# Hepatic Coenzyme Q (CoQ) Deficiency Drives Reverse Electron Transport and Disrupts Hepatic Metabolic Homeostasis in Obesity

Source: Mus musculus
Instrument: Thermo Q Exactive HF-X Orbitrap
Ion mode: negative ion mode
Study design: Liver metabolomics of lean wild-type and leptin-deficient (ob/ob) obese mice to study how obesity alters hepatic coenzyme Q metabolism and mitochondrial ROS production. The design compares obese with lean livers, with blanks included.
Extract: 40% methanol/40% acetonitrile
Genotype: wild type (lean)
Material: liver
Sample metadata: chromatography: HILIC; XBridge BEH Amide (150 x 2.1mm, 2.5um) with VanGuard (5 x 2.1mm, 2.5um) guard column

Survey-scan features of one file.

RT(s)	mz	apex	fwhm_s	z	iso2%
557	264.926	1.9e4	18	-	-
557	178.985	1.9e4	45	-	-
557	263.013	1.8e4	15	-	-
558	391.004	3.9e4	6	-	-
558	194.856	1.9e4	22	-	-
560	609.012	1.4e5	5	1	-
560	129.019	1.3e5	13	-	-
560	242.873	1.0e5	11	-	-
560	282.020	9.5e4	4	-	-
560	85.030	7.1e4	15	-	-
560	195.914	6.3e4	10	-	-
560	176.895	5.5e4	7	-	-
560	598.021	5.4e4	4	-	-
560	663.016	4.5e4	5	-	-
560	630.994	4.3e4	5	-	-
560	111.009	4.1e4	10	-	-
560	208.935	3.7e4	20	-	-
560	669.033	3.5e4	7	-	-
560	315.938	3.4e4	10	-	-
560	691.016	3.3e4	7	-	-
560	273.038	2.9e4	7	-	-
560	194.955	2.6e4	13	-	-
560	316.848	2.5e4	10	-	-
560	671.012	2.3e4	7	-	-
560	178.903	2.1e4	7	-	-
560	277.874	1.9e4	13	-	-
560	320.850	1.8e4	10	-	-
561	238.870	2.1e5	10	-	-
561	237.871	1.9e5	10	-	-
561	234.872	1.8e5	10	-	-
561	352.856	1.6e5	17	1	29
561	236.871	1.1e5	11	-	-
561	239.872	1.0e5	11	-	-
561	276.875	9.8e4	13	-	-
561	162.894	9.1e4	14	-	-
561	467.035	8.4e4	5	-	-
561	255.881	7.8e4	29	-	-
561	177.903	6.2e4	21	-	-
561	160.893	5.7e4	15	-	-
561	156.895	5.1e4	14	-	-
561	274.891	4.3e4	13	-	-
561	197.902	4.1e4	11	-	-
561	318.848	3.7e4	11	-	-
561	198.897	3.6e4	14	-	-
561	161.894	3.4e4	13	-	-
561	158.893	3.3e4	13	-	-
561	351.868	3.2e4	11	-	-
561	164.896	3.1e4	14	-	-
561	315.849	2.6e4	10	-	-
561	275.888	2.0e4	13	-	-
561	243.028	1.9e4	5	-	-
561	256.881	1.8e4	24	-	-
561	595.012	1.8e4	5	-	-
563	118.927	1.4e5	20	-	-
563	159.894	4.5e4	8	-	-
563	136.892	4.2e4	17	-	-
563	100.926	4.1e4	25	-	-
563	194.857	3.0e4	17	-	-
563	231.028	2.7e4	9	-	-
564	196.904	1.1e5	20	1	8
564	154.028	7.7e4	7	-	-
565	274.879	2.1e5	18	-	-
565	134.895	1.2e5	14	-	-
565	144.916	8.7e4	26	-	-
565	176.895	7.9e4	11	-	-
565	237.953	7.0e4	18	-	-
565	706.989	4.2e4	7	-	-
565	218.942	3.8e4	18	-	-
565	216.854	3.3e4	10	-	-
565	430.834	2.5e4	17	-	-
565	238.878	2.5e4	50	-	-
565	193.911	2.4e4	14	-	-
565	355.088	2.2e4	10	-	-
565	189.041	2.2e4	11	-	-
565	116.952	2.2e4	11	-	-
565	234.959	2.0e4	20	-	-
567	350.861	1.6e5	17	1	-
567	216.929	1.3e5	11	-	-
567	196.895	1.1e5	10	-	-
567	260.976	1.1e5	21	-	-
567	282.958	8.9e4	22	-	-
567	270.889	6.8e4	15	-	-
567	314.930	6.4e4	24	1	21
567	254.959	6.2e4	15	-	-
567	276.941	6.0e4	25	-	-
567	298.932	5.8e4	10	-	-
567	176.936	4.9e4	12	-	-
567	275.879	4.4e4	18	-	-
567	260.892	4.1e4	10	-	-
567	252.924	3.7e4	12	-	-
567	141.921	3.6e4	26	-	-
567	336.887	3.3e4	10	-	-
567	358.944	3.2e4	21	-	-
567	364.961	2.7e4	14	-	-
567	145.914	2.6e4	24	-	-
567	234.914	2.4e4	12	-	-
567	314.906	2.3e4	7	-	-
567	418.882	2.0e4	9	-	-
567	171.911	2.0e4	15	-	-
567	304.940	1.9e4	26	-	-
567	336.879	1.8e4	15	-	-
567	278.932	1.8e4	12	-	-
567	215.937	1.8e4	32	-	-
567	428.838	1.8e4	15	-	-
567	358.869	1.8e4	9	-	-
568	157.014	4.3e4	7	-	-
568	240.947	3.6e4	22	-	-
568	187.906	3.5e4	25	-	-
568	198.918	2.8e4	14	-	-
568	320.914	1.9e4	14	-	-
571	337.083	1.7e5	10	1	-
571	378.981	6.1e4	7	-	-
571	200.955	6.0e4	19	-	-
571	357.000	5.4e4	7	-	-
571	281.005	3.6e4	6	-	-
571	126.905	2.1e4	43	-	-
571	400.963	2.0e4	7	-	-
571	190.973	1.9e4	8	-	-
571	274.888	1.9e4	14	-	-
571	118.952	1.8e4	18	-	-
572	101.061	1.7e5	5	-	-
572	341.026	6.5e4	7	-	-
572	337.000	3.0e4	10	-	-
572	97.931	2.1e4	22	-	-
572	359.065	1.8e4	8	-	-
574	297.107	4.0e4	6	-	-
574	615.038	2.9e4	11	-	-
574	354.061	2.6e4	7	-	-
574	357.948	1.9e4	7	-	-
574	319.983	1.8e4	7	-	-
575	222.015	1.9e5	8	-	-
575	259.971	7.7e4	7	-	-
575	237.989	5.6e4	5	-	-
575	304.018	5.5e4	10	-	-
575	217.989	4.4e4	5	-	-
575	334.126	4.3e4	8	-	-
575	341.974	3.8e4	5	-	-
575	333.858	3.2e4	8	-	-
575	298.001	2.8e4	7	-	-
575	326.000	2.7e4	8	-	-
575	617.036	2.3e4	7	-	-
575	379.930	2.0e4	5	-	-
575	268.851	1.8e4	30	-	-
576	395.088	3.2e4	7	-	-
578	629.135	1.8e5	5	1	-
578	146.046	1.2e5	8	-	-
578	190.036	3.7e4	7	-	-
579	192.043	1.2e5	8	-	-
579	156.944	2.1e4	20	-	-
582	384.033	4.5e4	7	-	-
583	166.975	4.0e4	15	-	-
583	140.987	2.0e4	36	-	-
585	371.036	7.0e4	7	-	-
585	242.965	6.2e4	7	-	-
585	160.962	6.0e4	7	-	-
585	311.015	4.7e4	6	-	-
585	236.949	4.2e4	9	-	-
585	408.992	3.8e4	7	-	-
585	310.902	3.4e4	22	1	-
585	387.010	3.3e4	6	-	-
585	199.001	3.2e4	7	-	-
585	220.983	2.8e4	7	-	-
585	256.961	2.2e4	18	-	-
585	153.017	1.8e4	6	-	-
585	387.002	1.8e4	6	-	-
586	341.026	6.6e4	9	-	-
586	235.954	3.2e4	9	-	-
586	378.981	2.8e4	9	-	-
586	313.931	2.3e4	10	-	-
586	281.004	2.1e4	9	-	-
588	174.954	2.0e5	14	-	-
588	261.038	4.9e4	8	-	-
588	356.999	2.1e4	9	-	-
589	101.061	2.1e5	17	-	-
589	234.762	1.8e5	6	-	-
589	236.759	6.1e4	6	-	-
589	360.048	2.2e4	7	-	-
590	132.982	2.1e5	20	-	-
590	138.860	1.2e5	15	-	-
590	82.030	9.6e4	36	-	-
590	212.033	9.5e4	8	-	-
590	207.830	6.5e4	31	-	-
590	367.010	4.1e4	14	-	-
590	312.898	4.0e4	15	-	-
590	288.084	4.0e4	7	-	-
590	205.036	3.9e4	17	-	-
590	201.855	3.7e4	43	-	-
590	157.872	2.5e4	9	-	-
590	738.006	2.3e4	16	-	-
590	135.929	1.9e4	57	-	-
592	205.833	2.0e5	35	-	-
592	179.919	9.7e4	44	-	-
592	179.038	7.1e4	200	-	-
592	181.960	3.1e4	22	-	-
592	203.854	3.0e4	46	-	-
592	314.893	2.8e4	17	-	-
592	571.022	2.1e4	8	-	-
593	191.020	1.8e5	10	-	-
593	448.004	1.2e5	12	-	-
593	319.044	8.8e4	8	1	-
593	306.067	5.8e4	10	-	-
593	610.114	3.0e4	8	-	-
593	523.990	2.4e4	9	-	-
593	792.020	2.4e4	13	-	-
593	427.019	1.9e4	8	-	-
593	272.089	1.8e4	10	-	-
594	304.061	1.5e5	10	-	-
594	184.986	1.3e5	10	-	-
594	676.053	1.3e5	10	1	-
594	633.127	9.6e4	12	1	-
594	684.050	9.5e4	8	2	-
594	683.051	9.4e4	8	2	-
594	321.993	9.2e4	10	1	51
594	92.977	7.6e4	16	-	-
594	366.991	6.4e4	9	-	-
594	260.071	5.9e4	8	-	-
594	716.024	5.6e4	15	1	53
594	306.076	5.4e4	10	-	-
594	672.561	5.1e4	8	-	-
594	697.043	4.9e4	10	-	-
594	337.522	4.9e4	8	-	-
594	354.499	4.8e4	12	2	-
594	673.560	4.8e4	8	1	-
594	695.543	4.0e4	8	1	-
594	320.985	3.3e4	9	-	-
594	137.908	3.0e4	9	-	-
594	395.501	3.0e4	13	-	-
594	694.543	2.9e4	10	-	-
594	776.046	2.8e4	10	-	-
594	733.038	2.7e4	9	1	39
594	770.031	2.6e4	10	-	-
594	355.498	2.6e4	9	-	-
594	368.989	2.5e4	10	-	-
594	367.999	2.4e4	9	-	-
594	227.879	2.2e4	18	-	-
594	128.035	1.9e4	32	-	-
594	324.042	1.9e4	8	-	-
594	698.035	1.8e4	8	-	-
595	101.061	1.6e5	8	-	-
595	334.026	1.4e5	17	2	-
595	138.965	9.2e4	22	-	-
595	668.065	7.8e4	15	-	-
595	273.886	4.2e4	28	-	-
595	94.975	3.7e4	25	-	-
595	669.562	3.5e4	9	2	-
595	655.109	2.7e4	13	-	-
595	398.509	2.3e4	15	-	-
595	239.970	2.2e4	18	-	-
595	706.032	2.0e4	8	-	-
595	229.877	1.9e4	12	-	-
597	132.982	1.8e5	8	-	-
597	270.856	3.5e4	32	-	-
597	290.100	2.9e4	7	-	-
597	417.487	1.9e4	15	-	-
598	251.839	4.2e4	44	-	-
598	335.025	2.4e4	18	-	-
598	272.854	2.0e4	29	-	-
600	669.060	1.1e5	20	-	-
600	180.943	3.2e4	24	-	-
601	160.908	1.3e5	49	-	-
601	122.985	5.1e4	10	-	-
601	280.036	2.9e4	11	-	-
601	689.048	2.7e4	25	-	-
601	324.083	2.7e4	10	-	-
601	855.129	2.3e4	8	-	-
601	157.916	2.1e4	32	-	-
601	346.065	1.8e4	9	-	-
602	225.796	1.0e5	77	-	-
602	182.059	5.2e4	9	-	-
602	244.059	4.6e4	12	-	-
602	182.922	1.9e4	15	-	-
602	134.837	1.8e4	18	-	-
604	159.887	1.4e5	20	1	31
605	337.000	2.0e5	5	-	-
605	101.061	1.7e5	8	-	-
605	519.052	1.2e5	5	-	-
605	604.070	8.3e4	5	-	-
605	199.001	8.2e4	8	-	-
605	281.004	7.5e4	8	-	-
605	160.962	6.8e4	8	-	-
605	414.977	6.7e4	5	-	-
605	442.088	6.4e4	6	-	-
605	356.999	5.8e4	6	-	-
605	541.034	5.7e4	6	-	-
605	356.991	4.5e4	6	-	-
605	236.948	4.3e4	9	1	-
605	356.921	4.1e4	5	-	-
605	242.965	4.0e4	6	-	-
605	378.981	3.9e4	8	-	-
605	220.983	3.3e4	6	-	-
605	300.979	2.8e4	5	-	-
605	324.969	2.3e4	9	-	-
605	138.980	2.2e4	6	-	-
605	163.882	2.1e4	13	-	-
606	221.801	1.6e5	75	-	-
606	200.955	6.5e4	9	-	-
606	273.891	4.5e4	23	-	-
606	333.530	4.5e4	10	-	-
606	227.794	3.1e4	32	-	-
606	289.141	3.0e4	6	-	-
606	202.946	2.7e4	13	-	-
606	363.008	2.2e4	8	-	-
606	248.847	2.2e4	39	-	-
606	423.029	2.0e4	9	-	-
606	438.994	2.0e4	8	-	-
606	157.872	1.9e4	27	-	-
607	116.900	1.6e5	38	-	-
607	138.860	1.5e5	27	-	-
607	114.920	1.3e5	62	-	-
607	116.899	1.1e5	32	-	-
607	178.816	4.4e4	54	-	-
607	176.818	3.0e4	61	-	-
607	289.115	2.9e4	6	-	-
609	114.921	2.0e5	60	-	-
609	236.759	1.2e5	31	-	-
609	212.800	6.1e4	34	-	-
609	116.918	6.0e4	64	-	-
609	118.897	5.8e4	34	-	-
609	214.798	5.8e4	34	-	-
609	180.924	3.6e4	64	-	-
609	238.757	2.6e4	34	-	-
609	255.881	2.2e4	28	-	-
610	309.088	1.3e5	8	-	-
610	294.765	1.8e4	66	-	-
611	216.796	2.9e4	36	-	-
611	333.530	2.5e4	12	-	-
613	174.954	1.8e5	19	-	-
613	192.879	4.6e4	44	-	-
613	194.877	2.0e4	19	-	-
614	371.538	6.7e4	8	2	-
614	278.001	2.1e4	23	-	-
618	90.971	1.1e5	10	-	-
618	141.048	2.1e4	11	-	-
620	101.061	1.8e5	156	-	-
620	95.980	1.2e5	222	-	-
620	100.986	1.2e5	10	-	-
620	82.030	1.0e5	16	-	-
620	181.917	3.1e4	9	-	-
620	424.977	3.0e4	8	-	-
620	194.059	2.2e4	12	-	-
620	157.873	2.0e4	18	-	-
620	194.877	1.8e4	16	-	-
621	216.924	3.1e4	77	-	-
621	180.935	2.9e4	69	-	-
621	221.031	2.5e4	40	-	-
625	90.971	1.2e5	12	-	-
625	181.917	2.9e4	33	-	-
625	254.961	2.0e4	27	-	-
625	140.987	1.9e4	22	-	-
626	191.020	1.2e5	31	-	-
626	282.958	3.9e4	59	-	-
626	336.776	2.3e4	93	-	-
626	178.984	2.0e4	37	-	-
631	141.047	2.1e4	78	-	-
633	349.054	3.1e4	8	-	-
638	162.960	1.1e5	169	-	-
638	82.030	9.0e4	125	-	-
638	326.074	7.7e4	7	2	-
638	653.156	4.0e4	10	1	-
638	204.914	2.1e4	133	-	-
638	157.873	1.8e4	14	-	-
639	334.897	2.0e4	66	-	-
639	206.950	1.8e4	17	-	-
640	387.118	3.2e4	9	-	-
640	376.907	2.5e4	129	-	-
642	140.986	2.3e4	35	-	-
646	100.986	1.2e5	132	-	-
646	294.904	3.3e4	130	-	-
648	134.973	2.8e4	169	-	-
649	134.047	5.0e4	6	-	-
660	147.947	1.9e5	160	1	-
660	134.047	1.6e5	20	1	-
669	103.957	1.1e5	158	-	-
669	188.940	9.1e4	260	-	-
669	146.966	8.3e4	59	-	-
670	181.917	2.0e4	74	-	-
675	742.070	4.7e4	11	1	-
689	505.989	6.5e4	22	1	-
703	158.911	9.0e4	56	-	-
704	136.863	1.9e5	44	-	-
730	136.863	1.6e5	10	-	-
730	254.962	2.2e4	111	-	-
732	271.999	2.4e4	141	-	-
753	78.959	7.4e4	26	-	-
755	158.911	1.0e5	33	-	-
755	140.987	1.8e4	21	-	-
757	136.863	2.0e5	25	-	-
757	305.023	2.6e4	60	-	-
759	404.971	4.6e4	77	-	-
759	486.974	2.5e4	42	-	-
759	140.986	2.4e4	25	-	-
760	254.961	2.1e4	24	-	-
761	121.030	1.5e5	163	-	-
763	213.086	8.6e4	16	1	-
763	270.003	6.0e4	134	1	-
763	374.992	2.6e4	29	-	-
763	332.982	2.3e4	27	-	-
763	300.010	2.3e4	27	-	-
763	116.973	1.8e4	152	-	-
764	381.009	6.1e4	32	-	-
